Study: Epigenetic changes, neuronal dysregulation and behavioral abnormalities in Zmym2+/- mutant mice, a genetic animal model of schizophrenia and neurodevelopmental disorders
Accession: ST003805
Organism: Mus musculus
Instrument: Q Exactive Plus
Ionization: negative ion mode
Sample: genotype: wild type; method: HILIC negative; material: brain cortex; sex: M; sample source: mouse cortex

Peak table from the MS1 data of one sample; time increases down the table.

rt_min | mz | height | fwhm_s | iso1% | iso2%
3.84 | 132.868 | 1.4e5 | 7 | - | -
3.84 | 525.349 | 1.3e6 | 3 | 27 | 5
3.84 | 128.999 | 9.6e5 | 4 | - | -
3.84 | 334.083 | 9.4e5 | 4 | - | -
3.84 | 267.074 | 8.2e5 | 7 | - | -
3.84 | 222.012 | 7.8e5 | 4 | - | -
3.84 | 225.026 | 6.8e5 | 6 | - | -
3.84 | 247.041 | 5.8e5 | 6 | - | -
3.84 | 313.006 | 4.1e5 | 4 | - | -
3.84 | 115.021 | 3.8e5 | 5 | - | -
3.84 | 270.976 | 3.4e5 | 5 | - | -
3.84 | 148.991 | 3.3e5 | 7 | - | -
3.84 | 227.023 | 2.2e5 | 7 | - | -
3.84 | 344.147 | 2.2e5 | 4 | - | -
3.84 | 203.104 | 2.1e5 | 5 | - | -
3.84 | 300.987 | 2.0e5 | 5 | - | -
3.84 | 489.281 | 1.9e5 | 7 | - | -
3.84 | 660.260 | 1.7e5 | 3 | - | -
3.84 | 327.016 | 1.6e5 | 7 | - | -
3.84 | 305.069 | 1.5e5 | 2 | - | -
3.85 | 217.083 | 6.8e5 | 6 | - | -
3.85 | 350.110 | 2.6e5 | 5 | - | -
3.85 | 163.841 | 2.4e5 | 6 | - | -
3.85 | 504.304 | 2.1e5 | 5 | 31 | -
3.85 | 318.131 | 1.4e5 | 4 | - | -
3.85 | 194.994 | 1.4e5 | 5 | - | -
3.85 | 268.801 | 1.3e5 | 6 | - | -
3.85 | 241.006 | 1.3e5 | 5 | - | -
3.85 | 119.035 | 1.2e5 | 6 | - | -
3.85 | 136.892 | 2.9e5 | 5 | - | -
3.85 | 145.051 | 2.1e5 | 4 | - | -
3.86 | 70.946 | 1.1e6 | 6 | - | -
3.86 | 129.019 | 9.7e5 | 2 | - | -
3.86 | 293.176 | 3.3e5 | 6 | 28 | -
3.86 | 74.940 | 2.1e5 | 4 | - | -
3.86 | 144.870 | 1.8e5 | 6 | - | -
3.86 | 100.040 | 1.7e5 | 5 | - | -
3.86 | 90.031 | 1.5e5 | 2 | - | -
3.86 | 73.115 | 1.3e5 | 5 | - | -
3.86 | 162.839 | 4.8e5 | 6 | - | -
3.86 | 249.038 | 2.1e5 | 6 | - | -
3.86 | 132.013 | 1.5e5 | 4 | - | -
3.87 | 131.046 | 9.4e5 | 2 | - | -
3.87 | 146.867 | 1.8e5 | 5 | - | -
3.87 | 304.152 | 1.7e5 | 4 | - | -
3.87 | 582.282 | 7.8e5 | 3 | 26 | 38
3.87 | 464.303 | 4.6e5 | 4 | 40 | -
3.87 | 531.323 | 3.6e5 | 5 | 34 | -
3.87 | 546.304 | 2.8e5 | 3 | - | -
3.87 | 584.245 | 2.0e5 | 3 | - | -
3.87 | 319.056 | 1.7e5 | 7 | - | -
3.87 | 444.243 | 1.4e5 | 6 | - | -
3.87 | 208.846 | 1.3e5 | 3 | - | -
3.87 | 129.019 | 1.2e6 | 1 | - | -
3.87 | 94.925 | 1.1e6 | 3 | - | -
3.87 | 526.286 | 6.1e5 | 4 | 27 | 36
3.87 | 231.099 | 3.3e5 | 3 | - | -
3.87 | 254.080 | 2.5e5 | 4 | - | -
3.87 | 96.922 | 2.3e5 | 8 | - | -
3.87 | 147.086 | 2.2e5 | 3 | - | -
3.87 | 164.836 | 1.8e5 | 3 | - | -
3.87 | 296.081 | 1.3e5 | 3 | - | -
3.88 | 126.020 | 1.3e6 | 2 | 8 | 21
3.88 | 174.017 | 5.8e5 | 4 | - | -
3.88 | 220.108 | 4.7e5 | 4 | - | -
3.88 | 99.009 | 3.1e5 | 5 | - | -
3.88 | 278.070 | 3.0e5 | 3 | - | -
3.88 | 122.976 | 2.4e5 | 15 | - | -
3.88 | 361.174 | 1.8e5 | 3 | - | -
3.88 | 73.115 | 1.2e5 | 4 | - | -
3.88 | 513.299 | 1.2e5 | 6 | - | -
3.89 | 487.284 | 4.4e5 | 8 | - | -
3.89 | 190.072 | 1.6e5 | 4 | - | -
3.89 | 218.414 | 1.4e5 | 4 | - | -
3.89 | 150.887 | 2.7e5 | 8 | - | -
3.89 | 110.985 | 2.4e5 | 4 | - | -
3.89 | 217.791 | 2.2e5 | 4 | - | -
3.89 | 212.024 | 1.3e5 | 5 | - | -
3.90 | 114.020 | 1.4e6 | 2 | - | -
3.90 | 461.269 | 2.8e5 | 7 | - | -
3.90 | 126.020 | 1.5e6 | 1 | - | -
3.90 | 322.078 | 7.4e5 | 2 | - | -
3.90 | 345.142 | 4.1e5 | 3 | - | -
3.90 | 173.057 | 3.1e5 | 4 | - | -
3.90 | 95.025 | 2.6e5 | 5 | - | -
3.90 | 503.279 | 1.8e5 | 7 | - | -
3.90 | 321.081 | 1.4e5 | 3 | - | -
3.90 | 317.059 | 1.4e5 | 7 | - | -
3.90 | 82.030 | 1.0e6 | 4 | - | -
3.90 | 144.030 | 7.2e5 | 4 | 8 | -
3.90 | 204.088 | 3.5e5 | 6 | - | -
3.90 | 400.055 | 2.2e5 | 2 | - | -
3.90 | 152.884 | 2.0e5 | 8 | - | -
3.90 | 203.068 | 1.9e5 | 3 | - | -
3.91 | 124.999 | 9.1e5 | 1 | - | -
3.91 | 168.836 | 1.2e5 | 10 | - | -
3.92 | 286.912 | 1.0e6 | 2 | - | -
3.92 | 233.925 | 1.0e6 | 2 | 10 | 6
3.92 | 234.922 | 6.0e5 | 2 | - | -
3.92 | 246.941 | 4.5e5 | 2 | - | -
3.92 | 288.909 | 4.1e5 | 2 | - | -
3.92 | 268.902 | 3.2e5 | 1 | - | -
3.92 | 287.912 | 1.7e5 | 2 | - | -
3.92 | 311.902 | 1.6e5 | 1 | - | -
3.92 | 364.890 | 1.3e5 | 1 | - | -
3.92 | 270.899 | 1.2e5 | 2 | - | -
3.92 | 292.892 | 9.1e5 | 2 | - | -
3.92 | 310.903 | 8.6e5 | 2 | - | -
3.92 | 129.032 | 4.6e5 | 4 | - | -
3.92 | 119.947 | 2.8e5 | 3 | - | -
3.92 | 370.869 | 2.2e5 | 2 | - | -
3.92 | 293.891 | 1.8e5 | 1 | - | -
3.92 | 83.014 | 1.6e5 | 11 | - | -
3.92 | 346.879 | 1.4e5 | 2 | - | -
3.92 | 143.035 | 1.3e5 | 2 | - | -
3.92 | 147.030 | 1.3e5 | 11 | - | -
3.93 | 130.040 | 7.3e5 | 6 | - | -
3.93 | 302.001 | 2.4e5 | 3 | - | -
3.93 | 111.020 | 1.4e5 | 9 | - | -
3.93 | 160.912 | 5.9e5 | 72 | - | -
3.93 | 97.988 | 5.5e5 | 2 | - | -
3.93 | 73.030 | 4.8e5 | 3 | - | -
3.94 | 185.994 | 9.1e5 | 3 | 8 | 38
3.94 | 129.032 | 3.9e5 | 2 | - | -
3.94 | 183.018 | 1.3e5 | 32 | - | -
3.94 | 300.040 | 2.7e5 | 5 | 12 | -
3.94 | 279.060 | 9.4e5 | 2 | 12 | -
3.94 | 158.912 | 6.2e5 | 70 | - | -
3.94 | 128.041 | 5.6e5 | 4 | - | -
3.94 | 99.009 | 3.2e5 | 2 | - | -
3.94 | 95.997 | 2.8e5 | 2 | - | -
3.94 | 128.043 | 2.3e5 | 5 | - | -
3.94 | 208.985 | 2.3e5 | 12 | - | -
3.94 | 150.017 | 1.6e5 | 3 | - | -
3.94 | 361.968 | 1.3e5 | 2 | - | -
3.94 | 111.009 | 1.2e5 | 2 | - | -
3.95 | 94.981 | 4.7e5 | 3 | - | -
3.95 | 210.039 | 2.5e5 | 3 | - | -
3.95 | 282.071 | 2.4e5 | 3 | 16 | -
3.95 | 73.030 | 6.7e5 | 1 | - | -
3.95 | 128.031 | 4.5e5 | 1 | - | -
3.95 | 221.013 | 3.2e5 | 1 | - | -
3.95 | 169.062 | 1.4e5 | 4 | - | -
3.96 | 213.013 | 8.8e5 | 3 | 7 | -
3.96 | 103.040 | 5.4e5 | 3 | 6 | -
3.96 | 106.981 | 2.4e5 | 3 | - | -
3.96 | 302.055 | 1.7e5 | 7 | - | -
3.96 | 216.024 | 1.5e5 | 5 | - | -
3.96 | 275.032 | 1.5e5 | 2 | - | -
3.97 | 123.992 | 1.2e6 | 5 | - | -
3.97 | 140.018 | 3.5e5 | 51 | - | -
3.97 | 130.087 | 3.3e5 | 3 | - | -
3.97 | 99.009 | 5.2e5 | 2 | - | -
3.97 | 124.999 | 1.5e6 | 6 | - | -
3.97 | 187.073 | 1.2e6 | 7 | 9 | -
3.97 | 152.996 | 7.4e5 | 4 | 5 | -
3.97 | 75.009 | 1.5e5 | 3 | - | -
3.97 | 174.962 | 1.4e5 | 17 | - | -
3.98 | 185.013 | 5.7e5 | 5 | - | -
3.98 | 101.024 | 4.4e5 | 4 | - | -
3.98 | 149.046 | 3.0e5 | 5 | - | -
3.98 | 130.023 | 2.9e5 | 5 | 18 | -
3.98 | 136.937 | 1.4e5 | 8 | - | -
3.98 | 111.009 | 1.3e5 | 6 | - | -
3.98 | 96.976 | 1.3e5 | 10 | - | -
3.98 | 183.987 | 1.2e5 | 4 | - | -
3.99 | 94.981 | 6.3e5 | 3 | - | -
3.99 | 116.035 | 5.2e5 | 5 | 6 | -
3.99 | 95.997 | 2.1e5 | 3 | - | -
4.00 | 123.992 | 1.2e6 | 2 | - | -
4.00 | 85.030 | 6.9e5 | 6 | - | -
4.00 | 98.025 | 2.9e5 | 5 | - | -
4.00 | 231.024 | 2.0e5 | 3 | - | -
4.01 | 191.020 | 1.0e6 | 5 | - | -
4.01 | 217.083 | 7.7e5 | 4 | 11 | -
4.01 | 99.009 | 7.1e5 | 2 | 5 | -
4.01 | 97.988 | 6.0e5 | 5 | - | -
4.01 | 307.115 | 3.1e5 | 7 | 14 | -
4.01 | 253.131 | 2.4e5 | 5 | 20 | -
4.01 | 155.992 | 1.9e5 | 12 | - | -
4.01 | 365.136 | 2.9e5 | 6 | 19 | -
4.01 | 296.052 | 1.4e5 | 6 | - | -
4.02 | 411.306 | 4.1e5 | 5 | 26 | -
4.02 | 75.009 | 2.3e5 | 2 | - | -
4.02 | 299.027 | 2.3e5 | 5 | - | -
4.02 | 141.017 | 1.3e6 | 6 | - | -
4.02 | 74.024 | 1.8e5 | 7 | - | -
4.03 | 124.999 | 1.4e6 | 3 | - | -
4.03 | 183.024 | 5.6e5 | 59 | - | -
4.03 | 97.988 | 5.4e5 | 4 | - | -
4.03 | 341.074 | 1.6e5 | 4 | - | -
4.03 | 123.992 | 1.2e6 | 1 | - | -
4.03 | 72.009 | 3.8e5 | 3 | - | -
4.03 | 215.052 | 3.5e5 | 6 | - | -
4.04 | 140.012 | 2.7e5 | 6 | - | -
4.04 | 155.083 | 1.6e5 | 4 | - | -
4.05 | 333.050 | 8.8e5 | 4 | 11 | 3
4.05 | 76.970 | 8.0e5 | 10 | - | -
4.05 | 94.981 | 5.7e5 | 4 | - | -
4.05 | 75.009 | 4.6e5 | 2 | - | -
